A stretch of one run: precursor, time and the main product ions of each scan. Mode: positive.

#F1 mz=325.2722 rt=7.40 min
(325.268,9999) (309.668,293) (308.283,476) (307.245,604) (289.264,806)
(266.232,659) (255.231,806) (251.254,659) (247.238,732) (221.174,934)
(213.189,1483) (193.204,897) (185.831,366) (184.093,861) (177.169,622)
(163.109,1080) (153.044,1282) (151.107,1044) (127.116,1373)

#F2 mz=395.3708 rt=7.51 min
(393.354,2973) (393.289,4662) (379.297,3040) (377.324,9999) (337.060,3446)
(288.280,3310) (263.233,3986) (255.208,2905) (199.129,2838) (193.197,3446)
(187.145,3243) (185.134,3716) (173.133,3243) (168.029,3243) (160.121,3648)
(159.119,4662) (157.101,5878) (151.142,4391) (145.099,4391) (107.089,4121)
(95.068,6216) (83.007,4932)

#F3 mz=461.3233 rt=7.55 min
(461.321,9696) (459.376,4170) (459.313,4953) (445.363,8822) (445.327,3081)
(444.333,2629) (443.321,9999) (441.311,2326) (427.326,2749) (423.360,2568)
(415.360,2688) (415.269,2568) (399.367,2719) (397.322,4350) (275.247,2417)
(269.167,2961) (239.131,2536) (199.152,2206) (193.197,2206) (173.138,2386)
(171.118,2900) (151.159,2235)

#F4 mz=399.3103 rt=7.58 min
(399.305,9999) (397.289,3774) (397.257,916) (382.359,1770) (382.290,792)
(381.347,3093) (381.306,1572) (380.312,953) (374.195,903) (369.192,792)
(362.319,730) (359.265,792) (328.378,953) (298.227,965) (259.147,718)
(247.212,705) (241.197,1893) (201.161,779) (176.140,829) (165.157,879)
(159.117,1163) (122.101,928)

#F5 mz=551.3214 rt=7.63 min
(551.318,9999) (549.395,1091) (549.356,823) (549.319,781) (532.446,577)
(475.343,856) (449.313,567) (383.205,631) (375.136,610) (371.103,1316)
(355.266,610) (337.095,727) (315.269,631) (297.068,567) (271.265,792)
(264.093,610) (259.164,556) (239.193,706) (225.184,641) (223.072,695)
(195.130,567) (183.092,813)

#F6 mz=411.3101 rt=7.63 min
(411.310,9999) (409.298,481) (394.328,507) (393.344,837) (393.317,695)
(391.333,712) (375.259,597) (367.300,445) (355.306,712) (284.209,588)
(269.202,507) (245.223,597) (243.175,623) (235.160,463) (213.168,472)
(199.148,748) (175.111,490) (171.110,890) (167.108,472) (150.130,516)
(141.077,507) (121.070,516)

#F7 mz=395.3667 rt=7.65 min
(395.370,9999) (393.218,1069) (378.331,1105) (351.205,1069) (330.146,960)
(323.283,942) (265.183,1069) (255.217,1014) (247.244,1051) (239.240,924)
(215.187,1069) (207.216,924) (199.147,1250) (174.134,1214) (161.126,942)
(159.121,2373) (157.107,1069) (150.130,1196) (145.103,1938) (133.071,978)
(132.088,1033) (105.067,1920)

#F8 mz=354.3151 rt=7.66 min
(354.318,9999) (352.228,2268) (338.318,2578) (337.294,3093) (337.268,3813)
(335.275,2370) (331.294,6855) (331.239,3195) (321.319,3506) (319.312,4741)
(261.272,3454) (227.114,3298) (222.064,2783) (215.204,2268) (180.147,4484)
(175.157,2937) (175.124,2268) (145.112,3298) (137.135,3195) (111.113,2268)
(97.097,3042) (95.090,2423)

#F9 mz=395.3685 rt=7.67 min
(395.363,9999) (393.290,1893) (378.325,1575) (377.357,1446) (377.320,2042)
(294.292,1170) (287.278,2405) (274.271,1297) (271.141,1277) (247.244,1383)
(241.209,1915) (239.191,1489) (227.182,1553) (215.118,1340) (211.159,1340)
(175.137,1297) (171.089,1234) (165.168,1213) (163.066,1681) (159.116,1213)
(157.094,1681) (93.073,1213)

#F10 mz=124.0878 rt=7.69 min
(124.085,9999) (107.046,2986) (81.717,2588)

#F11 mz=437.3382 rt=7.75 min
(423.240,2290) (421.357,3817) (421.299,3663) (421.251,2596) (399.327,2672)
(380.272,2978) (347.219,1985) (324.287,4466) (323.233,2405) (318.252,2175)
(312.256,3398) (311.269,9999) (241.194,2824) (239.181,3016) (227.126,2329)
(219.187,2405) (181.113,2405) (176.145,2557) (175.121,2214) (163.073,3245)
(159.119,4351) (109.063,2481)

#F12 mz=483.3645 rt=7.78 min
(483.361,9999) (481.353,3737) (466.393,1128) (463.353,668) (450.394,777)
(421.293,691) (369.204,886) (343.246,704) (307.236,643) (284.311,801)
(273.211,691) (239.142,874) (228.149,631) (227.124,801) (217.133,679)
(207.101,777) (200.864,643) (189.111,1359) (151.091,668) (125.100,1238)
(125.052,850) (111.121,668)

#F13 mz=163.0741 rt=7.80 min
(163.073,9999) (106.035,2258)

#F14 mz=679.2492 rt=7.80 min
(677.464,349) (677.397,467) (677.311,249) (676.438,249) (661.513,238)
(538.339,226) (373.259,272) (368.784,218) (367.143,261) (366.142,2135)
(365.204,242) (365.135,9999) (338.098,797) (338.053,261) (337.099,4419)
(337.051,521) (275.199,222) (243.085,264) (203.028,230) (199.134,261)
(195.097,245) (179.117,268)

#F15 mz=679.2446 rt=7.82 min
(677.482,543) (677.379,330) (595.287,245) (517.487,217) (406.163,225)
(368.145,210) (367.131,1196) (366.141,2046) (365.232,280) (365.204,396)
(365.137,9999) (365.043,280) (339.111,322) (338.105,1432) (337.104,3982)
(337.058,660) (311.231,210) (278.064,299) (257.258,213) (254.112,272)
(235.148,283) (177.118,213)

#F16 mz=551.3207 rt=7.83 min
(551.322,9999) (549.376,2597) (549.279,1088) (548.422,936) (451.278,755)
(449.245,710) (421.341,740) (380.334,831) (353.253,1072) (338.120,785)
(337.104,1117) (297.290,1072) (281.170,846) (279.213,846) (251.209,846)
(226.191,680) (199.175,815) (196.114,891) (157.119,982) (131.084,725)
(100.907,861) (85.105,1057)

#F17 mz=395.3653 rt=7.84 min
(395.371,9999) (393.306,1043) (377.316,1817) (311.288,1043) (297.273,1311)
(297.237,1207) (270.226,954) (255.214,1088) (233.191,1058) (220.143,939)
(217.204,1058) (215.164,1311) (203.172,1073) (201.161,2636) (189.172,1043)
(175.148,1207) (133.103,1073) (119.073,1103) (111.128,1058) (105.068,1534)
(95.060,998) (81.070,984)

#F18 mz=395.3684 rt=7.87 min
(395.366,9999) (393.359,775) (377.334,867) (367.314,889) (283.235,1060)
(275.265,696) (242.207,673) (240.179,684) (227.175,843) (200.150,764)
(199.138,684) (175.139,855) (173.135,809) (171.104,832) (161.131,969)
(159.108,673) (149.130,741) (147.099,787) (137.133,855) (133.104,764)
(105.072,981) (95.084,1904)

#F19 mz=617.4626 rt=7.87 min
(617.464,9999) (615.429,1711) (614.459,570) (601.466,594) (597.502,491)
(597.466,428) (583.494,483) (540.259,467) (412.377,594) (341.396,531)
(337.097,1022) (323.184,547) (299.258,547) (279.234,444) (269.119,491)
(225.118,420) (221.081,460) (211.090,499) (207.166,483) (162.107,682)
(119.075,452) (93.073,475)

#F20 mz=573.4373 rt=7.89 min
(573.430,9999) (571.414,438) (571.369,362) (570.451,939) (536.449,389)
(456.332,369) (397.284,334) (365.131,862) (365.100,355) (337.109,799)
(291.160,376) (283.238,341) (262.118,507) (261.126,431) (222.143,501)
(215.169,501) (211.042,452) (193.102,382) (187.153,501) (179.182,334)
(177.108,355) (163.157,431)

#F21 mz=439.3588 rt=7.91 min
(437.324,6749) (437.235,4064) (421.343,9999) (421.287,5202) (339.263,5202)
(324.275,4308) (312.263,5527) (284.199,5444) (281.238,4147) (269.198,5444)
(255.209,4064) (235.171,4714) (233.163,5444) (233.125,5855) (227.087,5855)
(209.086,4308) (193.191,4714) (187.142,4552) (179.150,4472) (175.151,4877)
(155.090,3983) (109.104,4552)

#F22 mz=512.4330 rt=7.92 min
(512.436,9999) (510.392,2593) (497.374,1909) (496.388,1254) (494.429,1482)
(493.366,2051) (480.208,1367) (470.341,1510) (467.943,1196) (423.306,1254)
(397.279,2649) (364.173,1225) (339.343,1452) (329.206,1196) (296.216,1396)
(271.209,1254) (263.198,1937) (259.184,1623) (173.058,1709) (168.114,1339)
(138.087,1282) (93.072,1738)

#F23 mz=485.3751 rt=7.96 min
(483.374,8137) (483.325,7326) (470.382,4767) (469.311,5349) (467.428,5000)
(467.385,4650) (466.454,8716) (465.245,6276) (445.378,5349) (443.278,5581)
(442.323,6047) (378.152,5232) (353.200,7326) (340.205,7439) (335.321,6160)
(300.162,6160) (231.181,5000) (227.136,9999) (226.133,4883) (161.113,6047)
(129.052,8483) (109.103,9766)

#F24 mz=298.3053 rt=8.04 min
(296.296,8415) (279.253,4604) (279.226,6031) (261.267,9999) (255.892,5555)
(231.216,7458) (222.815,3173) (195.164,2698) (187.174,2382) (187.157,3968)
(161.135,6826) (89.061,8728)

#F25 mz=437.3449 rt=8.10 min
(437.340,9999) (421.374,712) (419.385,872) (419.344,1061) (401.349,959)
(381.298,1133) (368.350,1017) (327.267,698) (267.157,742) (265.153,901)
(264.227,945) (241.193,698) (235.167,698) (217.114,712) (203.156,930)
(201.134,843) (199.152,770) (181.091,1017) (173.125,799) (171.089,1279)
(125.089,1047) (95.085,1207)

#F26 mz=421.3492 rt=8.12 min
(421.345,9999) (419.276,836) (402.314,679) (401.307,1091) (380.291,727)
(351.275,666) (333.245,727) (303.220,1115) (283.247,994) (269.218,1382)
(237.056,715) (229.157,691) (216.183,654) (215.183,1455) (203.179,1782)
(203.146,1030) (200.140,836) (193.158,703) (177.166,691) (162.982,1006)
(151.149,776) (109.103,703)

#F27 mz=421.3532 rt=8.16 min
(421.347,9999) (419.341,2411) (403.344,3003) (402.342,3516) (367.175,2489)
(339.243,2766) (325.328,2806) (325.274,3913) (309.275,2925) (293.110,3202)
(271.258,2411) (268.218,2726) (255.175,2608) (243.221,2766) (239.133,2925)
(229.186,2963) (199.151,2529) (197.087,2449) (180.987,4306) (175.150,3279)
(159.118,5059) (81.073,2648)

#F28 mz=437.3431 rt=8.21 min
(437.346,9999) (435.325,1645) (421.392,1216) (421.353,1986) (379.302,984)
(289.220,1020) (288.225,984) (257.227,1001) (239.166,1556) (229.204,1020)
(225.051,1431) (221.222,966) (202.176,984) (201.163,984) (191.178,1020)
(191.147,1109) (179.044,1484) (163.118,1234) (147.107,984) (126.073,1127)
(119.058,1055) (93.070,1556)

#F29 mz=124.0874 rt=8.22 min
(124.089,9999) (117.382,1085)

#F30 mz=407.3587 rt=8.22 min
(407.361,9999) (405.352,1589) (391.307,1705) (373.288,1705) (331.319,1860)
(299.277,1550) (293.219,1434) (284.242,1783) (258.205,1705) (257.233,2015)
(255.217,1511) (252.203,2597) (243.220,1473) (241.220,1938) (203.183,3410)
(203.147,2286) (191.167,1589) (190.172,2673) (187.149,1860) (175.154,1550)
(150.120,2286) (111.107,2170)

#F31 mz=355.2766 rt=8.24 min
(353.303,5055) (332.292,3298) (331.358,5385) (331.300,9999) (313.286,7692)
(309.207,7033) (230.741,1979) (213.224,4285) (183.166,6485) (177.163,7692)
(131.083,4507)

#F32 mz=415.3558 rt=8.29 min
(415.359,9999) (413.338,450) (413.268,594) (399.328,529) (397.338,877)
(395.423,612) (395.367,475) (395.329,408) (379.334,402) (373.244,396)
(315.237,396) (271.211,511) (231.166,643) (202.173,601) (187.116,396)
(186.140,426) (185.142,384) (161.136,456) (159.123,540) (138.086,432)
(135.115,571) (95.086,378)

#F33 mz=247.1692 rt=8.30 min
(247.166,6479) (228.148,2176) (206.141,2685) (124.086,9999) (124.071,6386)

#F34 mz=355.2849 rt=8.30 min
(355.289,9999) (353.312,1549) (343.050,436) (337.325,992) (331.916,484)
(322.195,629) (319.340,1211) (312.297,1549) (232.103,436) (222.030,1186)
(167.144,1186) (109.101,1332)

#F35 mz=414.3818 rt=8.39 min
(414.379,9999) (412.371,2858) (412.298,1341) (397.373,1584) (396.369,3333)
(396.335,2004) (395.363,9138) (301.140,2292) (259.204,1130) (241.194,1738)
(213.161,1318) (201.170,1052) (201.152,1196) (193.199,953) (191.142,1584)
(177.131,1839) (175.144,1307) (173.138,2526) (171.125,1041) (161.126,1474)
(159.118,2913) (151.107,1241)

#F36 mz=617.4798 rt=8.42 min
(617.472,9999) (615.593,466) (615.511,547) (615.453,3308) (615.401,1160)
(600.279,580) (599.465,433) (599.369,604) (335.221,1070) (321.247,678)
(319.228,2254) (319.191,1152) (309.283,743) (281.240,751) (251.142,490)
(235.239,621) (226.142,457) (189.158,498) (185.142,588) (175.137,555)
(174.118,441) (165.099,425)

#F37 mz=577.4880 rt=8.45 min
(575.426,7964) (559.443,3334) (541.471,4258) (365.128,6480) (315.284,3287)
(298.252,3425) (297.246,8146) (296.222,8196) (295.225,9999) (281.253,3334)
(279.225,6249) (277.217,5046) (265.247,3657) (263.234,3102) (249.140,3009)
(245.238,3888) (233.154,3750) (195.143,3193) (193.142,3055) (189.110,3472)
(179.142,5137) (133.101,3009)

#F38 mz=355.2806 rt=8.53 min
(355.284,9999) (353.240,537) (336.280,745) (321.228,468) (278.290,849)
(236.233,312) (222.051,884) (212.921,312) (193.125,1040) (173.138,849)
(114.096,815) (97.108,936)

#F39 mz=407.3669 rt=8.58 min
(407.370,9999) (405.342,2588) (351.194,1748) (325.279,2622) (299.249,2007)
(270.195,1780) (246.244,2071) (215.176,2881) (213.166,2103) (205.205,2491)
(203.159,1909) (202.157,2103) (191.178,2588) (189.174,2103) (177.114,2136)
(165.057,1813) (161.136,1780) (159.117,2038) (149.132,2297) (123.119,1909)
(95.077,1715) (81.067,1748)

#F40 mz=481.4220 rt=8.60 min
(481.423,9999) (479.380,859) (479.341,1289) (461.262,879) (425.280,898)
(409.232,859) (366.388,859) (357.324,1211) (317.236,1269) (307.220,1074)
(279.242,859) (263.235,859) (248.138,996) (212.134,1016) (211.145,976)
(167.076,1269) (161.115,1738) (150.104,1094) (139.099,801) (135.119,1172)
(99.083,840) (93.062,996)

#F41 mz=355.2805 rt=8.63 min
(355.286,9999) (353.257,687) (316.237,386) (269.117,1159) (258.837,1030)
(251.243,1266) (201.133,687) (131.004,386) (111.123,1481) (85.098,1202)

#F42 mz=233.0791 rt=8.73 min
(233.080,9999) (192.130,1555)

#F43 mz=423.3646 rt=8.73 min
(423.364,5976) (421.348,9999) (409.258,1169) (403.268,1371) (335.053,1753)
(315.292,1191) (273.201,1662) (245.224,1349) (229.194,2585) (217.203,1213)
(217.159,3281) (205.188,1169) (187.159,1236) (180.995,1169) (177.168,1349)
(175.153,1910) (162.980,1371) (159.119,1258) (153.087,1191) (125.127,1505)
(121.095,1349) (97.048,1078)

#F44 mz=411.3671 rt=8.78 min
(395.350,9999) (393.324,8131) (295.234,4672) (239.276,5795) (219.206,5983)
(217.166,6076) (215.177,4112) (207.174,4672) (199.110,7008) (193.203,6076)
(185.153,5140) (177.145,4578) (177.125,3925) (175.087,4672) (165.160,3925)
(163.145,5046) (161.125,5140) (149.141,5421) (147.116,4953) (139.122,5234)
(95.083,6076) (95.066,7195)

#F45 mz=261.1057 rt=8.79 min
(259.109,9999) (244.023,6407) (207.073,5510) (191.132,6793) (162.089,6665)
(161.100,5768) (149.123,8712) (146.077,7815)

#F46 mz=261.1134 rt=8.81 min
(261.111,9999) (186.123,1846)

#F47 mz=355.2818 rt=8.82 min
(355.282,9999) (353.088,1150) (290.006,329) (222.058,2253) (121.064,2088)

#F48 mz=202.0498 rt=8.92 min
(184.095,9999) (154.083,3331) (92.048,5000)

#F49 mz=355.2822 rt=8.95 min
(355.286,9999) (353.178,1194) (321.251,867) (314.924,421) (310.298,913)
(283.211,867) (264.721,375) (257.205,1218) (222.049,1897) (217.812,749)
(217.053,913) (209.215,1639) (192.213,421) (177.087,937) (171.122,960)
(125.127,1241) (119.088,1476) (98.988,1545)

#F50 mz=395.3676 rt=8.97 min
(393.341,6821) (393.188,3849) (379.302,7564) (377.326,3579) (360.358,3647)
(358.209,3849) (296.258,5269) (255.190,6686) (253.250,4932) (247.232,4524)
(215.145,4865) (213.160,4322) (209.145,4592) (185.129,9251) (175.123,3782)
(147.122,8913) (145.101,9999) (144.043,4389) (93.072,5202) (91.058,4322)
(85.102,3444) (85.089,5134)

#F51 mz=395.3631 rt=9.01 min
(393.363,3718) (379.407,3972) (377.317,4423) (337.064,6857) (287.209,3779)
(255.210,3588) (221.195,3844) (195.112,3588) (161.132,4677) (159.125,6281)
(157.112,3652) (149.139,3588) (147.103,3908) (125.127,3588) (123.122,4677)
(111.119,4677) (107.085,4742) (97.102,9999) (95.087,4549) (93.054,4230)
(82.072,5189) (81.070,7115)

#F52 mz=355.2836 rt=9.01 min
(355.282,9999) (353.349,650) (353.272,1567) (339.353,726) (338.364,707)
(335.322,1395) (295.166,1185) (279.158,593) (261.250,994) (241.144,765)
(222.059,1893) (222.034,249) (183.217,593) (178.169,956)

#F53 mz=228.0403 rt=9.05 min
(228.039,9999) (211.103,866) (153.085,1213) (123.112,990) (113.030,792)
(81.067,1806)

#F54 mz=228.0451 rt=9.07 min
(228.042,9999) (210.119,989) (209.158,1285) (209.108,807) (195.108,543)
(186.119,725) (103.073,1153)

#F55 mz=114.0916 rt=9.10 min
(114.093,9999) (114.061,2168) (114.024,1224)

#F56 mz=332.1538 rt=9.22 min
(295.166,1471) (275.066,936) (151.808,1123) (151.099,1363) (150.073,1979)
(150.057,1096) (149.130,321) (149.061,9999) (149.013,829) (126.989,561)
(96.092,1871) (89.059,2032)

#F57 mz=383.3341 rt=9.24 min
(383.337,9999) (381.342,1490) (381.302,1019) (381.139,510) (367.371,395)
(366.295,612) (361.182,675) (347.186,675) (327.207,446) (231.129,612)
(229.165,649) (205.899,166) (190.785,344) (175.088,306) (173.140,662)
(158.108,701) (145.103,433) (139.136,828) (97.103,561) (85.098,688)
(79.972,229)

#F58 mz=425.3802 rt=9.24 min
(423.367,3166) (409.377,3757) (387.309,1987) (367.192,1957) (365.130,1894)
(349.182,1802) (327.271,1925) (269.223,4099) (255.197,1863) (243.204,1832)
(229.192,2081) (220.183,1802) (217.202,1739) (217.144,2391) (206.205,2610)
(205.199,1894) (193.161,2702) (187.148,2763) (180.984,9999) (163.151,1832)
(161.139,1832) (105.069,1802)

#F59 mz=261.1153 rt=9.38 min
(237.076,1593) (227.179,9999) (227.143,1884) (203.070,2608) (168.871,9560)

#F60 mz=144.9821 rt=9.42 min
(131.965,3537) (122.025,829) (121.969,9999) (121.944,1877)

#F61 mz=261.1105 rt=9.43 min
(261.114,9999) (191.143,1308) (163.116,1744) (161.854,592)

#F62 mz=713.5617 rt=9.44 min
(713.552,9999) (711.563,1012) (710.583,832) (710.486,267) (709.566,247)
(696.554,247) (497.361,187) (485.346,244) (458.366,190) (445.324,207)
(373.249,241) (371.233,184) (325.234,197) (323.234,257) (309.178,341)
(289.229,207) (273.234,200) (267.085,194) (266.137,277) (255.231,194)
(228.199,855) (227.204,732)

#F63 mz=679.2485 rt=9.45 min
(677.521,1251) (677.406,364) (676.473,239) (399.297,236) (367.147,469)
(366.243,226) (366.137,1362) (366.098,522) (366.071,415) (365.134,9999)
(365.041,303) (364.941,216) (338.340,219) (338.106,876) (338.075,256)
(337.996,206) (337.108,3174) (243.098,236) (239.998,199) (205.197,307)
(169.103,246) (125.074,216)

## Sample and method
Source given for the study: environmental samples
Mass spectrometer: maXis
Setting: semi-arid steppe facility
Material: soil swab near human cadaver
Treatment: cadaver decomposition
Method: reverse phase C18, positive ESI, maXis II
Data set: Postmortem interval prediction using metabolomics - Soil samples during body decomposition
